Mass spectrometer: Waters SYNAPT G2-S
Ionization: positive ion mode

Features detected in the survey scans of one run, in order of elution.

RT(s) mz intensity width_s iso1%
357 142.036 2.3e2 3 -
357 105.036 2.0e2 7 -
357 197.129 1.6e2 10 -
357 154.123 1.5e2 14 -
358 183.113 3.5e2 12 -
359 214.953 1.7e2 8 -
361 769.117 3.0e2 4 -
361 341.090 1.9e2 6 -
361 126.023 1.5e2 19 -
361 84.000 1.2e2 8 -
361 385.563 2.8e2 10 -
363 436.569 3.5e2 9 -
367 775.032 2.6e2 23 -
369 866.161 3.0e2 13 -
369 876.619 2.6e2 8 -
369 784.123 2.3e2 17 -
371 633.068 3.5e2 13 -
371 770.195 3.4e2 17 -
371 769.603 3.2e2 13 -
371 381.088 2.9e2 19 -
371 851.758 2.7e2 9 -
371 769.486 2.6e2 9 -
371 312.050 2.6e2 11 -
371 461.086 1.9e2 15 -
371 767.108 1.3e2 17 -
373 456.544 2.9e2 22 -
373 353.543 2.0e2 14 -
373 149.023 1.7e2 30 -
375 610.070 2.6e2 13 -
378 769.884 1.6e2 19 -
380 871.635 2.7e2 17 -
380 559.065 1.6e2 26 -
380 770.313 1.4e2 15 -
382 883.136 2.3e2 22 -
382 400.230 2.2e2 11 -
382 914.105 2.1e2 14 -
382 137.065 1.8e2 13 -
384 446.064 3.6e2 14 -
388 371.227 3.1e2 25 -
388 916.097 1.4e2 20 -
